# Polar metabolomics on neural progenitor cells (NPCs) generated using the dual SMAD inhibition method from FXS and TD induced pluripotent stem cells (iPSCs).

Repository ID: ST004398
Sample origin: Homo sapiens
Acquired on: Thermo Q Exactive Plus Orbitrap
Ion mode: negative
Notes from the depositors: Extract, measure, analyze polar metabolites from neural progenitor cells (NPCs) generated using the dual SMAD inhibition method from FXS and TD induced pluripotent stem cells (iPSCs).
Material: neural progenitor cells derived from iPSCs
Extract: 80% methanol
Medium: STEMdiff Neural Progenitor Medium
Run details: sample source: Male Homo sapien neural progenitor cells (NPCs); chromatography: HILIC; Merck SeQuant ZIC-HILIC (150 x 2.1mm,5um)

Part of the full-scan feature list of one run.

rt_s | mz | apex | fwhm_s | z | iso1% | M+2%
433 | 126.018 | 1.8e5 | 9 | - | - | -
433 | 216.052 | 1.5e5 | 11 | - | - | -
433 | 140.964 | 1.3e5 | 9 | - | - | -
434 | 118.003 | 2.1e5 | 6 | - | - | -
434 | 106.043 | 1.8e5 | 7 | - | - | -
434 | 84.044 | 1.6e5 | 13 | - | - | -
435 | 90.970 | 2.5e5 | 80 | - | - | -
435 | 167.020 | 2.1e5 | 10 | - | - | -
437 | 134.054 | 1.6e5 | 10 | - | - | -
437 | 163.050 | 1.2e5 | 6 | - | - | -
438 | 80.915 | 8.4e5 | 7 | - | - | -
438 | 255.822 | 1.5e5 | 4 | - | - | -
440 | 195.810 | 6.4e5 | 14 | - | - | -
441 | 112.987 | 9.3e5 | 14 | - | - | -
441 | 211.001 | 5.7e5 | 11 | - | - | -
441 | 303.002 | 4.4e5 | 7 | - | - | -
441 | 360.960 | 1.5e5 | 7 | - | - | -
441 | 362.957 | 1.2e5 | 7 | - | - | -
443 | 197.807 | 7.4e5 | 14 | - | - | -
443 | 109.003 | 5.6e5 | 6 | - | - | -
443 | 243.100 | 5.5e5 | 10 | - | - | -
443 | 239.105 | 5.2e5 | 7 | - | - | -
443 | 232.083 | 5.0e5 | 7 | - | - | -
443 | 168.040 | 4.7e5 | 14 | - | - | -
443 | 199.804 | 4.5e5 | 14 | - | - | -
443 | 255.100 | 4.2e5 | 13 | - | - | -
443 | 227.105 | 4.0e5 | 3 | - | - | -
443 | 230.068 | 3.3e5 | 7 | - | - | -
443 | 227.069 | 3.2e5 | 4 | - | - | -
443 | 182.056 | 3.2e5 | 14 | - | - | -
443 | 178.072 | 3.2e5 | 16 | - | - | -
443 | 267.100 | 2.9e5 | 11 | - | - | -
443 | 251.105 | 2.9e5 | 13 | - | - | -
443 | 220.083 | 2.8e5 | 4 | - | - | -
443 | 146.046 | 2.7e5 | 13 | - | - | -
443 | 153.041 | 2.7e5 | 13 | - | - | -
443 | 207.052 | 2.6e5 | 4 | - | - | -
443 | 234.099 | 2.5e5 | 5 | - | - | -
443 | 280.096 | 2.4e5 | 5 | - | - | -
443 | 139.014 | 2.3e5 | 11 | - | - | -
443 | 221.067 | 2.2e5 | 3 | - | - | -
443 | 176.065 | 2.1e5 | 14 | - | - | -
443 | 170.832 | 2.0e5 | 10 | - | - | -
443 | 227.093 | 1.9e5 | 4 | - | - | -
443 | 304.999 | 1.9e5 | 7 | - | - | -
443 | 164.835 | 1.8e5 | 13 | - | - | -
443 | 281.116 | 1.8e5 | 7 | - | - | -
443 | 189.089 | 1.6e5 | 6 | - | - | -
443 | 260.115 | 1.5e5 | 4 | - | - | -
443 | 252.065 | 1.4e5 | 22 | - | - | -
443 | 254.116 | 1.2e5 | 7 | - | - | -
443 | 378.098 | 8.2e5 | 7 | 1 | 14 | -
443 | 266.081 | 1.3e5 | 17 | - | - | -
444 | 78.917 | 1.2e6 | 16 | - | - | -
444 | 325.095 | 6.6e5 | 6 | 1 | 14 | -
444 | 260.998 | 5.7e5 | 4 | - | - | -
444 | 262.996 | 4.1e5 | 6 | - | - | -
444 | 254.882 | 3.3e5 | 7 | - | - | -
444 | 252.884 | 3.3e5 | 7 | - | - | -
444 | 156.040 | 2.3e5 | 14 | - | - | -
444 | 324.098 | 1.9e5 | 7 | - | - | -
444 | 171.830 | 1.7e5 | 13 | - | - | -
444 | 305.045 | 1.5e5 | 10 | - | - | -
444 | 279.053 | 1.5e5 | 5 | - | - | -
444 | 371.136 | 4.1e5 | 9 | 1 | 37 | -
445 | 206.030 | 8.2e5 | 29 | - | - | -
445 | 238.007 | 3.6e5 | 7 | - | - | -
445 | 163.024 | 3.3e5 | 24 | - | - | -
445 | 211.931 | 3.1e5 | 10 | - | - | -
445 | 381.084 | 1.6e5 | 11 | - | - | -
445 | 195.043 | 1.5e5 | 10 | - | - | -
445 | 307.067 | 1.5e5 | 7 | - | - | -
445 | 364.972 | 1.4e5 | 6 | - | - | -
446 | 362.027 | 4.7e5 | 7 | - | - | -
446 | 316.981 | 4.1e5 | 6 | - | - | -
446 | 475.110 | 3.9e5 | 6 | 1 | 18 | -
446 | 372.971 | 2.0e5 | 9 | - | - | -
446 | 343.004 | 1.4e5 | 7 | - | - | -
446 | 429.068 | 1.4e5 | 6 | - | - | -
447 | 288.909 | 1.1e6 | 21 | - | - | -
447 | 209.934 | 7.9e5 | 13 | - | - | -
447 | 160.841 | 7.3e5 | 21 | - | - | -
447 | 138.874 | 7.0e5 | 10 | - | - | -
447 | 136.876 | 6.8e5 | 9 | - | - | -
447 | 162.841 | 4.3e5 | 21 | - | - | -
447 | 294.993 | 3.3e5 | 17 | - | - | -
447 | 140.871 | 2.8e5 | 7 | - | - | -
447 | 441.000 | 2.5e5 | 9 | - | - | -
447 | 249.024 | 1.9e5 | 8 | - | - | -
447 | 338.966 | 1.8e5 | 6 | - | - | -
447 | 212.928 | 1.8e5 | 6 | - | - | -
447 | 474.114 | 1.8e5 | 9 | - | - | -
447 | 289.909 | 1.8e5 | 20 | - | - | -
447 | 340.963 | 1.7e5 | 6 | - | - | -
447 | 247.004 | 1.3e5 | 6 | - | - | -
447 | 243.045 | 1.3e5 | 4 | - | - | -
447 | 267.035 | 4.7e5 | 8 | - | - | -
447 | 448.986 | 2.3e5 | 9 | 1 | 22 | -
447 | 418.112 | 1.7e5 | 11 | - | - | -
447 | 466.996 | 1.4e5 | 9 | - | - | -
448 | 152.883 | 5.8e5 | 10 | - | - | -
448 | 371.008 | 5.6e5 | 7 | 1 | 15 | -
448 | 389.019 | 4.5e5 | 9 | 1 | 17 | -
448 | 270.798 | 3.2e5 | 10 | - | - | -
448 | 370.012 | 3.0e5 | 7 | - | - | -
448 | 154.880 | 2.4e5 | 7 | - | - | -
448 | 311.042 | 2.0e5 | 9 | - | - | -
448 | 445.158 | 1.9e5 | 7 | - | - | -
448 | 110.925 | 1.8e5 | 11 | - | - | -
448 | 145.061 | 1.6e5 | 7 | - | - | -
448 | 483.096 | 1.3e5 | 7 | - | - | -
449 | 268.801 | 4.2e5 | 10 | - | - | -
449 | 266.804 | 3.0e5 | 9 | - | - | -
449 | 388.023 | 2.3e5 | 7 | - | - | -
449 | 293.031 | 1.4e5 | 10 | - | - | -
449 | 307.080 | 1.3e5 | 19 | - | - | -
450 | 169.097 | 4.7e5 | 19 | - | - | -
450 | 150.885 | 4.3e5 | 16 | - | - | -
450 | 108.901 | 4.1e5 | 21 | - | - | -
450 | 190.891 | 3.5e5 | 7 | - | - | -
450 | 174.946 | 3.4e5 | 19 | - | - | -
450 | 192.889 | 2.6e5 | 10 | - | - | -
450 | 406.902 | 2.3e5 | 13 | 1 | 22 | -
450 | 148.062 | 2.0e5 | 6 | - | - | -
450 | 220.101 | 1.9e5 | 11 | - | - | -
450 | 115.029 | 1.7e5 | 9 | - | - | -
450 | 320.092 | 7.3e5 | 9 | 1 | 14 | -
450 | 439.876 | 1.4e5 | 11 | - | - | -
451 | 146.866 | 1.1e6 | 19 | - | - | -
451 | 78.958 | 7.5e5 | 20 | - | - | -
451 | 134.882 | 7.3e5 | 19 | - | - | -
451 | 80.964 | 6.6e5 | 117 | - | - | -
451 | 148.863 | 4.7e5 | 17 | - | - | -
451 | 334.912 | 1.5e5 | 20 | - | - | -
451 | 348.087 | 1.5e5 | 10 | - | - | -
451 | 248.054 | 3.1e5 | 21 | - | - | -
451 | 269.014 | 2.0e5 | 14 | - | - | -
451 | 390.886 | 1.4e5 | 14 | - | - | -
453 | 96.921 | 1.2e6 | 21 | - | - | -
453 | 336.898 | 1.1e6 | 15 | 1 | 22 | 15
453 | 311.912 | 9.4e5 | 14 | - | - | -
453 | 329.922 | 8.7e5 | 17 | - | - | -
453 | 257.925 | 5.1e5 | 17 | - | - | -
453 | 380.905 | 4.0e5 | 11 | - | - | -
453 | 335.902 | 2.9e5 | 16 | - | - | -
453 | 206.071 | 2.8e5 | 13 | - | - | -
453 | 440.872 | 2.8e5 | 10 | 1 | 32 | 34
453 | 302.928 | 2.5e5 | 13 | - | - | -
453 | 277.931 | 2.4e5 | 19 | - | - | -
453 | 399.144 | 2.2e5 | 16 | - | - | -
453 | 434.892 | 1.7e5 | 14 | 1 | 43 | 40
453 | 170.996 | 1.6e5 | 7 | - | - | -
453 | 316.902 | 1.4e5 | 17 | - | - | -
453 | 315.905 | 2.5e5 | 13 | - | - | -
453 | 396.865 | 2.3e5 | 19 | 1 | 33 | -
453 | 356.915 | 2.1e5 | 13 | - | - | -
454 | 233.924 | 3.1e5 | 21 | - | - | -
454 | 134.942 | 1.8e5 | 7 | - | - | -
454 | 207.088 | 1.6e5 | 6 | - | - | -
454 | 243.065 | 1.4e5 | 19 | - | - | -
454 | 301.932 | 1.2e5 | 13 | - | - | -
454 | 239.114 | 1.8e5 | 10 | - | - | -
454 | 370.868 | 1.8e5 | 17 | - | - | -
456 | 245.125 | 7.8e5 | 11 | - | - | -
456 | 254.938 | 6.7e5 | 15 | - | - | -
456 | 199.953 | 4.5e5 | 14 | - | - | -
456 | 251.945 | 4.2e5 | 14 | - | - | -
456 | 259.921 | 4.1e5 | 16 | 1 | 10 | -
456 | 132.945 | 3.9e5 | 17 | - | - | -
456 | 275.935 | 3.3e5 | 17 | - | - | -
456 | 217.083 | 2.8e5 | 14 | - | - | -
456 | 172.027 | 2.4e5 | 26 | - | - | -
456 | 233.934 | 1.9e5 | 11 | - | - | -
456 | 278.929 | 1.9e5 | 14 | - | - | -
456 | 379.909 | 1.6e5 | 13 | - | - | -
456 | 235.931 | 1.2e5 | 14 | - | - | -
456 | 187.097 | 1.2e5 | 6 | - | - | -
456 | 381.905 | 1.2e5 | 11 | - | - | -
456 | 292.891 | 2.6e5 | 17 | - | - | -
456 | 242.961 | 1.5e5 | 14 | - | - | -
457 | 290.088 | 1.0e6 | 9 | 1 | 19 | -
457 | 197.957 | 9.8e5 | 14 | - | - | -
457 | 246.057 | 8.1e5 | 21 | - | - | -
457 | 234.930 | 6.5e5 | 14 | - | - | -
457 | 326.065 | 6.2e5 | 8 | 1 | 13 | 27
457 | 280.030 | 4.3e5 | 9 | - | - | -
457 | 253.941 | 3.3e5 | 14 | - | - | -
457 | 260.918 | 2.7e5 | 11 | - | - | -
457 | 200.950 | 2.6e5 | 14 | - | - | -
457 | 278.938 | 2.0e5 | 13 | - | - | -
457 | 236.928 | 1.8e5 | 17 | - | - | -
457 | 97.972 | 1.5e5 | 14 | - | - | -
457 | 279.034 | 1.3e5 | 11 | - | - | -
457 | 310.902 | 2.7e5 | 20 | - | - | -
458 | 280.104 | 7.4e5 | 11 | 1 | 9 | -
458 | 346.891 | 4.1e5 | 17 | 1 | 23 | 49
458 | 321.049 | 2.6e5 | 10 | - | - | -
458 | 219.088 | 1.5e5 | 7 | - | - | -
458 | 344.110 | 1.3e5 | 11 | - | - | -
459 | 250.093 | 5.2e5 | 10 | - | - | -
